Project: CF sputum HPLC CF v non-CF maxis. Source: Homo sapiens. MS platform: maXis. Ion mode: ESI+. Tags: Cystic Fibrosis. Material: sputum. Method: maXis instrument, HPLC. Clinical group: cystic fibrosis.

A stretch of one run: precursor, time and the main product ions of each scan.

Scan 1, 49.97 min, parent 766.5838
146.9831; 19 / 149.1303; 4 / 158.9636; 9 / 164.0088; 25 / 165.0156; 5 / 184.0737; 100 / 185.0760; 11 / 195.0033; 24 / 196.0100; 6 / 218.9226; 4 / 224.1406; 4 / 226.9519; 45 / 227.9529; 5 / 280.7761; 4 / 294.9370; 8 / 362.9246; 19 / 430.9167; 24 / 441.2307; 5 / 561.5157; 14 / 562.5298; 5 / 564.5175; 4 / 583.5071; 5 / 707.4978; 51 / 708.5030; 14 / 709.5010; 7 / 711.5150; 7 / 725.5062; 4 / 763.4121; 4

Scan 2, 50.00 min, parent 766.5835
120.9662; 4 / 135.1243; 3 / 146.9818; 14 / 147.9841; 5 / 155.0290; 5 / 158.9637; 18 / 164.0097; 18 / 164.9892; 3 / 184.0733; 100 / 185.0755; 11 / 195.0029; 22 / 226.9510; 58 / 294.9389; 6 / 352.8998; 7 / 362.9267; 36 / 397.2739; 4 / 430.9146; 20 / 432.9151; 5 / 491.2391; 3 / 561.5251; 11 / 566.5200; 5 / 583.5110; 14 / 584.5209; 6 / 700.3204; 4 / 707.4971; 38 / 708.4994; 17 / 709.4935; 5 / 766.5733; 27

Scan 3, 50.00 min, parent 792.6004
146.9830; 13 / 158.9643; 4 / 164.9901; 4 / 184.0731; 100 / 185.0767; 6 / 198.9712; 3 / 226.9496; 15 / 294.9360; 4 / 362.9263; 8 / 430.9142; 5 / 498.8984; 4 / 609.5282; 7 / 610.5233; 4 / 726.5496; 4 / 728.5219; 3 / 732.4948; 4 / 733.5161; 31 / 734.5139; 13 / 735.5077; 6 / 751.5219; 3 / 753.5428; 3 / 790.5654; 5

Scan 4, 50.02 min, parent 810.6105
123.1201; 3 / 146.9812; 28 / 158.9645; 4 / 184.0738; 100 / 185.0747; 8 / 186.0776; 4 / 218.9267; 3 / 226.9500; 7 / 362.9220; 5 / 430.9090; 5 / 526.3273; 4 / 605.5591; 3 / 627.5300; 12 / 628.5442; 6 / 751.5231; 21 / 752.5298; 7 / 807.6213; 4 / 808.5958; 3

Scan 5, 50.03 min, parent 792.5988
141.0912; 4 / 146.9805; 16 / 158.9629; 7 / 164.0066; 9 / 184.0726; 100 / 185.0757; 20 / 198.9777; 6 / 226.9498; 23 / 294.9344; 6 / 299.2086; 4 / 339.0054; 4 / 362.9250; 11 / 430.9144; 13 / 467.3282; 4 / 498.8920; 4 / 556.3104; 4 / 566.8781; 6 / 587.5449; 5 / 609.5167; 8 / 725.5527; 4 / 733.5122; 22 / 734.5171; 13 / 735.5282; 6 / 754.5420; 4 / 755.5224; 4 / 789.6163; 6 / 790.5654; 5 / 792.5912; 31

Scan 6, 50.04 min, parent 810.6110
146.9818; 36 / 150.1222; 4 / 184.0728; 100 / 185.0746; 10 / 226.9521; 18 / 362.9309; 8 / 430.9150; 6 / 526.3139; 6 / 627.5338; 18 / 628.5290; 5 / 740.5326; 4 / 751.5278; 15 / 752.5271; 8 / 753.5202; 3 / 792.6024; 3

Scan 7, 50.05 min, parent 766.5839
125.0021; 6 / 146.9821; 21 / 158.9644; 7 / 164.0080; 16 / 184.0725; 100 / 185.0734; 6 / 195.0020; 33 / 226.9520; 71 / 294.9362; 13 / 362.9241; 36 / 363.9340; 7 / 430.9146; 25 / 431.9120; 5 / 464.3557; 5 / 499.1664; 5 / 561.5207; 17 / 562.5245; 7 / 564.3223; 6 / 566.8760; 6 / 575.5045; 5 / 634.8738; 5 / 705.4899; 6 / 707.4943; 45 / 708.5060; 16 / 709.5127; 6 / 711.5018; 5 / 724.4766; 5 / 725.4875; 5

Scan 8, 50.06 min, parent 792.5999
109.1048; 4 / 125.1355; 5 / 128.1424; 4 / 146.9816; 17 / 164.0074; 6 / 184.0720; 100 / 185.0761; 23 / 198.9725; 7 / 226.9511; 29 / 271.1125; 4 / 294.9422; 5 / 307.2920; 4 / 329.2365; 4 / 362.9277; 12 / 430.9158; 10 / 456.2450; 4 / 498.9028; 6 / 587.5434; 14 / 609.5134; 16 / 610.5280; 4 / 730.4818; 7 / 731.4901; 5 / 733.5147; 26 / 734.5151; 15 / 735.5185; 5 / 789.5229; 4 / 789.5685; 5 / 790.5685; 5

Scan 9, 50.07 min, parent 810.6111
146.9821; 39 / 158.9646; 6 / 184.0723; 100 / 185.0776; 4 / 226.9517; 16 / 294.9344; 5 / 362.9283; 7 / 378.8948; 4 / 430.9124; 7 / 447.9118; 5 / 526.3350; 4 / 583.8872; 3 / 605.5428; 3 / 627.5341; 18 / 628.5345; 6 / 629.5226; 4 / 751.5228; 16 / 752.5250; 9 / 753.5275; 3 / 754.5323; 3 / 755.5068; 3 / 808.5909; 3

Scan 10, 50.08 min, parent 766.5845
120.9640; 7 / 124.9976; 7 / 146.9807; 22 / 158.9646; 10 / 164.0086; 21 / 184.0732; 81 / 185.0774; 9 / 195.0016; 28 / 216.9245; 5 / 226.9513; 100 / 242.9234; 7 / 294.9365; 19 / 352.8922; 5 / 362.9258; 38 / 363.9227; 6 / 430.9125; 37 / 498.8948; 10 / 561.5174; 12 / 563.1292; 5 / 583.5067; 15 / 584.5051; 6 / 597.4751; 5 / 623.4972; 5 / 627.5158; 6 / 707.4955; 35 / 708.5014; 16 / 708.8027; 5 / 709.5176; 8

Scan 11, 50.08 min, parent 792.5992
146.9810; 18 / 158.9597; 9 / 164.0056; 7 / 184.0735; 100 / 185.0772; 23 / 198.9715; 13 / 226.9494; 30 / 244.9461; 5 / 336.9395; 5 / 362.9281; 22 / 430.7286; 6 / 430.9176; 14 / 498.9034; 6 / 546.2635; 5 / 582.4612; 5 / 587.5359; 11 / 588.5345; 7 / 609.5141; 8 / 610.5320; 6 / 669.4821; 5 / 727.5798; 6 / 728.5109; 7 / 729.4976; 8 / 730.4899; 5 / 733.5121; 30 / 734.5113; 14 / 735.5214; 6 / 789.5762; 6

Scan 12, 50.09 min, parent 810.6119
124.9993; 7 / 131.0871; 4 / 146.9814; 27 / 184.0729; 100 / 185.0773; 10 / 186.0785; 7 / 226.9504; 20 / 294.9349; 4 / 325.0436; 4 / 352.9081; 4 / 362.9249; 9 / 381.2038; 4 / 401.9282; 4 / 430.9194; 15 / 467.2307; 4 / 469.2691; 4 / 605.5615; 4 / 624.5067; 5 / 625.5018; 4 / 627.5234; 22 / 628.5331; 5 / 740.5923; 4 / 750.5163; 4 / 751.5186; 23 / 752.5283; 15 / 784.5869; 5 / 788.5478; 5 / 792.5857; 6

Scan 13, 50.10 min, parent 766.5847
102.1302; 6 / 120.9642; 6 / 129.9855; 4 / 146.9802; 13 / 158.9652; 15 / 184.0731; 76 / 195.0030; 24 / 211.2551; 4 / 218.9174; 7 / 226.9512; 100 / 263.2322; 3 / 294.8905; 4 / 294.9374; 11 / 362.9235; 40 / 364.9305; 4 / 430.9126; 32 / 498.9009; 6 / 561.5230; 9 / 566.8932; 5 / 575.5015; 8 / 576.5146; 4 / 583.5052; 4 / 697.4546; 3 / 707.4968; 30 / 708.1535; 4 / 708.2015; 3 / 708.5043; 12 / 709.4991; 9

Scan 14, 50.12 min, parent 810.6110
96.9201; 4 / 114.1455; 5 / 132.9854; 4 / 146.9816; 36 / 158.9633; 6 / 159.1148; 3 / 184.0727; 100 / 185.0721; 11 / 226.9505; 26 / 362.9258; 9 / 416.2211; 3 / 430.9087; 14 / 442.2336; 4 / 443.2502; 3 / 447.8917; 4 / 498.8996; 5 / 526.3143; 4 / 603.4761; 5 / 605.5635; 5 / 627.5347; 23 / 628.5363; 9 / 729.5599; 4 / 740.5448; 5 / 750.5934; 4 / 751.5266; 23 / 752.5256; 19 / 753.5485; 7 / 754.5206; 4

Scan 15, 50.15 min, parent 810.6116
125.1380; 4 / 146.9809; 50 / 158.9641; 7 / 184.0741; 100 / 185.0749; 6 / 198.9733; 4 / 226.9526; 20 / 227.9563; 4 / 228.9570; 4 / 242.9217; 7 / 265.9602; 6 / 362.9283; 12 / 363.9305; 4 / 401.9338; 4 / 430.9127; 15 / 446.8895; 4 / 498.9047; 8 / 605.5575; 4 / 606.5548; 4 / 624.5029; 4 / 625.4921; 4 / 627.5327; 12 / 628.5298; 14 / 629.5361; 4 / 629.5710; 6 / 749.5029; 5 / 751.5279; 30 / 752.5142; 15

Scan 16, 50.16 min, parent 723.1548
107.0836; 8 / 120.9658; 8 / 121.1079; 8 / 129.9837; 8 / 133.1030; 8 / 145.9961; 15 / 146.9812; 15 / 158.9655; 17 / 164.0063; 28 / 166.0075; 8 / 185.0796; 7 / 205.1998; 8 / 226.9512; 100 / 228.9558; 8 / 361.2765; 9 / 362.9209; 19 / 465.2126; 11 / 511.3954; 8 / 561.5249; 15 / 584.5144; 12 / 594.8023; 8 / 601.2004; 8 / 666.4964; 10 / 668.4943; 12 / 669.4387; 12 / 685.2928; 8 / 685.4286; 36 / 686.4305; 16

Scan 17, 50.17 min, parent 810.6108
82.8746; 4 / 146.9815; 47 / 153.8902; 4 / 184.0736; 100 / 185.0769; 7 / 186.0871; 6 / 216.9245; 5 / 226.9535; 32 / 294.9422; 6 / 300.9001; 4 / 362.9278; 17 / 430.9183; 13 / 498.9038; 6 / 507.1555; 5 / 605.5519; 5 / 606.5527; 5 / 627.5345; 14 / 628.5435; 6 / 629.5509; 6 / 643.0830; 4 / 681.4852; 4 / 740.5593; 10 / 751.5266; 25 / 752.5261; 13 / 752.5358; 5 / 753.5300; 8 / 793.6088; 4 / 810.5999; 38

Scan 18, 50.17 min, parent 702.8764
158.9635; 13 / 184.0739; 7 / 226.9525; 100 / 227.9542; 6 / 294.9394; 10 / 362.9265; 27 / 430.9162; 11

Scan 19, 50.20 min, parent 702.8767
158.9635; 7 / 184.0729; 8 / 226.9516; 100 / 227.9531; 8 / 294.9401; 9 / 339.2901; 3 / 362.9278; 24 / 363.9268; 6 / 430.9155; 10

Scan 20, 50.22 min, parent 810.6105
139.0745; 4 / 146.9820; 43 / 158.9643; 6 / 160.9689; 4 / 167.1772; 5 / 184.0723; 100 / 185.0752; 7 / 226.9509; 50 / 242.9197; 5 / 265.9653; 4 / 294.9362; 5 / 362.9266; 24 / 420.8986; 5 / 430.9121; 12 / 467.2462; 4 / 469.9145; 5 / 498.9112; 11 / 529.3379; 5 / 605.5530; 5 / 627.5378; 14 / 702.8953; 5 / 751.5239; 20 / 752.5296; 11 / 753.5469; 5 / 766.5804; 5 / 792.5943; 6 / 808.5911; 6 / 810.5993; 45

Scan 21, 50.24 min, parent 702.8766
158.9638; 10 / 184.0738; 6 / 226.9518; 100 / 227.9544; 4 / 294.9394; 8 / 355.0675; 3 / 362.9268; 22 / 430.9143; 10

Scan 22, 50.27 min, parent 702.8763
158.9635; 9 / 226.9522; 100 / 227.9550; 5 / 294.9408; 10 / 362.9264; 29 / 430.9135; 11

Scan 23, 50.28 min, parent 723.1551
129.9848; 9 / 146.9820; 18 / 158.9650; 14 / 164.0072; 28 / 164.9918; 10 / 184.0698; 14 / 226.9517; 100 / 242.9271; 20 / 243.9390; 15 / 244.9256; 14 / 279.2651; 13 / 280.2800; 11 / 294.9414; 13 / 311.9269; 15 / 362.9257; 47 / 363.9295; 12 / 379.9118; 11 / 404.9068; 9 / 417.2369; 9 / 430.9104; 14 / 432.9175; 11 / 526.3388; 9 / 668.5151; 10 / 681.4567; 9 / 681.4948; 12 / 682.4867; 9 / 685.4320; 49 / 723.1444; 65

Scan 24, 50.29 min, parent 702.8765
158.9633; 13 / 184.0755; 5 / 226.9518; 100 / 227.9567; 3 / 294.9386; 7 / 362.9255; 33 / 430.9154; 13 / 498.9001; 4

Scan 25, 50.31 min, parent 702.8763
158.9638; 10 / 184.0750; 4 / 226.9513; 100 / 227.9529; 4 / 294.9368; 8 / 362.9251; 31 / 430.9171; 8

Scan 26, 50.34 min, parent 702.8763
158.9639; 12 / 184.0736; 4 / 226.9514; 100 / 227.9550; 4 / 294.9396; 8 / 362.9247; 28 / 430.9121; 10

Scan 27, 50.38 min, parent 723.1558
106.9477; 10 / 120.9668; 15 / 139.1098; 9 / 146.9795; 16 / 158.9623; 25 / 175.9656; 9 / 182.0220; 9 / 184.0744; 20 / 195.0053; 10 / 216.9250; 15 / 226.9511; 100 / 242.9276; 26 / 243.9396; 18 / 244.9221; 9 / 294.9344; 10 / 312.9327; 11 / 361.2769; 22 / 362.2744; 12 / 362.9307; 30 / 363.1938; 9 / 430.9112; 13 / 521.1608; 10 / 523.4757; 9 / 666.5023; 12 / 668.4996; 18 / 681.4674; 20 / 685.4442; 12 / 723.1473; 94

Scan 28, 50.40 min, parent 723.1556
104.1068; 9 / 106.9517; 12 / 109.1007; 8 / 135.1125; 7 / 158.9615; 29 / 164.0061; 40 / 174.9360; 7 / 184.0733; 8 / 186.0758; 8 / 226.9511; 100 / 227.9583; 8 / 242.9229; 15 / 258.9056; 7 / 316.8770; 7 / 361.2776; 15 / 362.2744; 10 / 362.9238; 18 / 364.2546; 11 / 378.9060; 9 / 386.2517; 8 / 430.9153; 18 / 447.8998; 7 / 467.4482; 8 / 523.4686; 7 / 542.4800; 10 / 681.4801; 13 / 682.4913; 9 / 720.3918; 7

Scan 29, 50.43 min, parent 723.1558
146.0119; 8 / 146.9810; 24 / 158.9628; 37 / 164.0068; 47 / 171.1124; 7 / 174.9344; 11 / 185.1305; 9 / 226.9522; 50 / 242.9277; 11 / 243.9205; 9 / 244.9226; 18 / 269.2274; 8 / 279.2672; 11 / 361.2728; 33 / 362.9244; 23 / 379.9168; 11 / 387.3818; 8 / 471.0876; 9 / 480.8598; 8 / 514.8619; 9 / 561.5698; 13 / 627.5347; 8 / 666.4578; 11 / 666.5442; 12 / 669.4269; 10 / 681.4738; 18 / 685.4296; 13 / 723.1478; 100

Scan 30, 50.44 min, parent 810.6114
146.9807; 55 / 158.9629; 6 / 161.9693; 4 / 184.0739; 100 / 185.0760; 11 / 226.9511; 31 / 242.9258; 6 / 294.9363; 6 / 362.9259; 18 / 364.9311; 5 / 378.8895; 4 / 379.9091; 7 / 399.1702; 4 / 430.9124; 21 / 446.8929; 8 / 467.2476; 7 / 498.9001; 8 / 566.8872; 6 / 605.5475; 10 / 627.5295; 27 / 628.5403; 14 / 634.8618; 5 / 740.5419; 8 / 746.5286; 6 / 749.5103; 6 / 751.5279; 26 / 752.5295; 14 / 753.5297; 7

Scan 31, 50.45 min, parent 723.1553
97.0653; 8 / 105.0727; 7 / 120.9667; 8 / 125.1314; 7 / 145.9991; 9 / 158.9630; 10 / 164.0070; 47 / 184.0720; 30 / 226.9514; 66 / 242.9238; 23 / 279.2705; 8 / 294.9388; 11 / 329.2408; 8 / 361.2753; 25 / 362.2737; 10 / 362.9227; 16 / 363.8384; 9 / 364.2555; 11 / 430.9237; 12 / 453.1555; 12 / 542.4892; 9 / 542.5196; 11 / 651.3568; 9 / 666.4847; 10 / 668.5132; 10 / 681.4776; 10 / 683.4801; 8 / 723.1453; 100

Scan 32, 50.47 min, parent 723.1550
120.9667; 20 / 145.9924; 17 / 146.9850; 37 / 149.0575; 17 / 158.9635; 50 / 164.0091; 85 / 184.0771; 43 / 185.1334; 21 / 186.0774; 17 / 203.1739; 20 / 209.0881; 17 / 226.9511; 100 / 242.9272; 32 / 266.2932; 23 / 294.9357; 35 / 361.2760; 61 / 362.2790; 37 / 362.9304; 21 / 364.2635; 22 / 430.9124; 22 / 523.4829; 18 / 583.5127; 18 / 666.5110; 21 / 667.4611; 18 / 668.4954; 24 / 681.4861; 22 / 682.5218; 25 / 685.4443; 28

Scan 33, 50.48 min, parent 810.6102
85.9559; 3 / 146.9819; 43 / 184.0738; 100 / 185.0770; 5 / 186.0737; 4 / 226.9517; 21 / 242.9295; 7 / 310.9156; 4 / 352.9015; 4 / 362.9293; 4 / 367.3052; 4 / 378.9007; 4 / 430.9121; 8 / 498.9034; 4 / 535.5377; 4 / 538.3360; 4 / 557.4882; 4 / 566.8784; 5 / 605.5472; 9 / 623.4951; 5 / 627.5302; 16 / 628.5317; 6 / 740.5677; 3 / 746.5086; 8 / 751.5246; 30 / 752.5294; 17 / 753.5273; 4 / 754.5378; 5

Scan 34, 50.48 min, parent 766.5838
84.9121; 4 / 146.9807; 18 / 158.9679; 7 / 164.0083; 19 / 184.0736; 100 / 185.0760; 8 / 195.0042; 22 / 226.9522; 64 / 242.9272; 5 / 294.9412; 10 / 362.9273; 29 / 363.9364; 4 / 378.8999; 4 / 420.8839; 5 / 430.9159; 24 / 431.9121; 5 / 464.3531; 5 / 498.9086; 4 / 559.5052; 4 / 561.5226; 13 / 562.5281; 8 / 583.5053; 11 / 625.5308; 4 / 707.4991; 31 / 708.5038; 16 / 709.4879; 6 / 721.4893; 4 / 766.5769; 33

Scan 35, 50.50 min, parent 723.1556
105.0716; 16 / 120.9645; 32 / 131.0828; 17 / 158.9637; 43 / 162.1000; 21 / 164.0076; 63 / 184.0706; 32 / 185.0752; 17 / 226.9508; 100 / 227.9545; 17 / 242.9257; 32 / 243.9389; 18 / 266.2783; 18 / 284.0167; 16 / 303.2524; 15 / 308.2934; 15 / 361.2725; 95 / 362.9229; 29 / 364.2592; 16 / 430.9216; 18 / 440.3093; 17 / 446.8820; 17 / 562.5243; 18 / 667.5145; 17 / 668.4944; 17 / 681.4865; 20 / 685.4385; 20 / 686.4412; 17

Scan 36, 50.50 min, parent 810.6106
146.9812; 29 / 184.0738; 100 / 185.0765; 4 / 226.9539; 11 / 362.9338; 3 / 430.9169; 4 / 538.3195; 3 / 623.5003; 3 / 627.5310; 13 / 628.5416; 5 / 629.5378; 3 / 751.5212; 18 / 752.5245; 8 / 806.5723; 3 / 808.5825; 5 / 810.5986; 31

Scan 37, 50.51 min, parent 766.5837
120.9666; 8 / 125.0012; 4 / 141.1660; 5 / 146.9812; 13 / 158.9635; 7 / 164.0082; 18 / 184.0730; 100 / 185.0746; 10 / 195.0041; 20 / 226.9513; 39 / 242.9236; 12 / 294.9391; 7 / 362.9237; 21 / 401.2343; 4 / 430.9178; 10 / 431.9267; 3 / 498.8994; 6 / 561.5273; 4 / 563.5298; 3 / 583.5048; 6 / 584.5150; 4 / 623.5161; 4 / 627.5309; 5 / 707.4973; 33 / 708.5065; 22 / 725.4873; 4 / 764.5440; 4 / 766.5729; 32

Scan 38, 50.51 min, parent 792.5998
125.0036; 4 / 146.9820; 8 / 158.9641; 6 / 164.0085; 3 / 184.0735; 100 / 185.0772; 18 / 186.0813; 7 / 198.9737; 8 / 226.9540; 9 / 227.9532; 4 / 362.9263; 11 / 378.9008; 3 / 430.9124; 9 / 525.3786; 3 / 587.5294; 6 / 606.4968; 3 / 727.5610; 3 / 728.5098; 5 / 733.5171; 11 / 734.5081; 7 / 735.5253; 4 / 767.5538; 3 / 789.5615; 4 / 789.6281; 6

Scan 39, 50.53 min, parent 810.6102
146.9811; 22 / 174.9356; 4 / 184.0729; 100 / 185.0775; 6 / 226.9508; 7 / 242.9212; 4 / 362.9243; 6 / 430.9158; 4 / 506.3584; 4 / 605.5557; 7 / 627.5328; 13 / 740.5555; 3 / 751.5220; 11 / 752.5211; 8 / 753.5538; 3 / 808.5985; 4

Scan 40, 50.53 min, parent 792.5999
97.0965; 4 / 120.9648; 4 / 146.9820; 8 / 158.9618; 4 / 164.0062; 5 / 184.0730; 100 / 185.0772; 10 / 226.9534; 11 / 430.9098; 6 / 498.9087; 4 / 587.5388; 5 / 610.5350; 3 / 724.1545; 3 / 733.5109; 20 / 734.5143; 7 / 735.5170; 8 / 735.5673; 3 / 737.5662; 6 / 789.5648; 7 / 789.6026; 4 / 790.5158; 6 / 790.5554; 4

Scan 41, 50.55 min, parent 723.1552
95.0882; 8 / 107.0854; 18 / 120.9670; 21 / 146.9820; 28 / 158.9638; 15 / 164.0084; 49 / 184.0756; 9 / 203.1803; 11 / 206.0659; 8 / 226.9494; 61 / 249.2467; 8 / 266.2882; 8 / 279.2647; 23 / 360.0141; 9 / 361.2733; 37 / 362.2734; 9 / 362.9221; 11 / 364.2634; 13 / 380.0639; 9 / 430.9153; 11 / 584.4984; 9 / 666.4667; 14 / 667.4634; 9 / 668.4924; 13 / 669.5056; 12 / 681.4846; 9 / 685.4331; 28 / 723.1444; 100

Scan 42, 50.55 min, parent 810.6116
146.9818; 28 / 184.0737; 100 / 185.0753; 12 / 186.0812; 4 / 226.9500; 13 / 362.9261; 3 / 430.9175; 6 / 467.2627; 6 / 498.8982; 4 / 526.3235; 4 / 605.5518; 8 / 627.5312; 10 / 628.5511; 4 / 740.5518; 4 / 751.5231; 11 / 752.5255; 12 / 753.5356; 4 / 808.5621; 4 / 810.6010; 38

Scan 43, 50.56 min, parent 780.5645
146.9821; 82 / 164.0094; 24 / 184.0725; 100 / 226.9510; 84 / 242.9270; 28 / 287.0290; 19 / 359.0615; 20 / 361.2706; 32 / 362.2805; 21 / 362.9240; 27 / 378.9043; 21 / 387.2878; 66 / 388.2898; 23 / 446.8822; 27 / 470.1056; 22 / 472.1002; 21 / 543.1210; 27 / 544.1205; 25 / 597.4897; 30 / 598.4962; 22 / 708.4963; 20 / 710.1696; 21 / 721.4716; 73 / 722.4788; 22 / 723.4821; 34 / 724.4932; 29 / 731.1626; 24 / 733.1422; 27

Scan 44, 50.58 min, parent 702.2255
149.0440; 8 / 184.0737; 15 / 223.0635; 35 / 224.0650; 10 / 225.0458; 9 / 226.9508; 19 / 281.0512; 10 / 285.0105; 9 / 297.0824; 18 / 298.0809; 7 / 299.0613; 28 / 300.0620; 6 / 341.0191; 10 / 355.0699; 100 / 356.0711; 27 / 357.0684; 18 / 358.0693; 5 / 359.0282; 22 / 360.0296; 7 / 361.0271; 6 / 362.9265; 5 / 371.1017; 39 / 372.1031; 16 / 373.0951; 9 / 429.0887; 30 / 430.0921; 11 / 431.0886; 8 / 445.1185; 8

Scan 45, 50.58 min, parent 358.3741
88.0728; 7 / 102.0912; 25 / 106.0866; 31 / 163.0821; 10 / 169.1781; 9 / 207.9541; 9 / 293.1458; 10 / 296.2932; 7 / 296.3197; 7 / 302.7786; 11 / 314.3413; 13 / 338.3521; 8 / 340.3565; 100 / 341.3582; 23

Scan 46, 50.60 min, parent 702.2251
149.0448; 7 / 184.0736; 9 / 223.0638; 40 / 224.0645; 7 / 225.0463; 6 / 226.9508; 9 / 266.9998; 5 / 281.0514; 13 / 285.0095; 10 / 297.0833; 15 / 299.0625; 25 / 300.0627; 7 / 341.0183; 12 / 342.0199; 5 / 355.0703; 100 / 356.0702; 31 / 357.0683; 17 / 358.0688; 4 / 359.0285; 26 / 360.0286; 8 / 361.0262; 4 / 371.1023; 35 / 372.1022; 11 / 373.0945; 7 / 429.0888; 25 / 430.0913; 11 / 431.0863; 8 / 445.1208; 7

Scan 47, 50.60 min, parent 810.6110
146.9811; 12 / 184.0737; 100 / 185.0775; 8 / 226.9499; 6 / 605.5504; 4 / 627.5298; 8 / 628.5325; 3 / 751.5270; 9 / 752.5340; 5 / 808.5806; 3 / 810.5989; 25

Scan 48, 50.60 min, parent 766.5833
124.9998; 4 / 146.9812; 9 / 158.9636; 3 / 164.0089; 6 / 184.0734; 100 / 185.0768; 8 / 195.0033; 9 / 226.9517; 11 / 362.9272; 7 / 430.9077; 3 / 561.5178; 3 / 583.5189; 4 / 707.4974; 14 / 708.5029; 5

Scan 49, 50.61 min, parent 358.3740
101.1243; 17 / 102.0908; 39 / 106.0880; 85 / 127.0311; 12 / 185.0711; 13 / 296.3289; 25 / 298.2980; 12 / 314.3408; 48 / 315.3452; 11 / 340.3565; 100 / 341.3627; 23

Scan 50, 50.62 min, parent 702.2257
149.0448; 6 / 184.0735; 10 / 223.0636; 37 / 224.0651; 8 / 225.0448; 6 / 226.9522; 9 / 266.9983; 4 / 281.0515; 12 / 285.0097; 6 / 297.0828; 14 / 298.0826; 5 / 299.0615; 24 / 300.0623; 5 / 301.0594; 4 / 341.0174; 12 / 355.0704; 100 / 356.0707; 31 / 357.0683; 17 / 359.0278; 30 / 360.0278; 9 / 361.0260; 5 / 371.1009; 35 / 372.1017; 15 / 373.0944; 6 / 429.0886; 29 / 430.0895; 13 / 431.0866; 6 / 445.1177; 8

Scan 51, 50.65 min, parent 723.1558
75.0831; 9 / 119.0865; 10 / 145.9963; 12 / 146.9790; 22 / 164.0106; 48 / 171.1228; 12 / 184.0739; 100 / 203.1869; 30 / 226.9508; 53 / 242.9242; 12 / 243.9299; 10 / 269.2328; 16 / 279.2613; 28 / 307.1840; 10 / 361.2712; 90 / 362.2776; 18 / 362.9166; 12 / 364.2613; 30 / 441.2428; 10 / 536.2961; 10 / 543.4916; 11 / 583.5107; 14 / 666.4812; 14 / 667.4673; 11 / 668.4979; 27 / 681.4832; 19 / 685.4410; 13 / 719.5800; 10
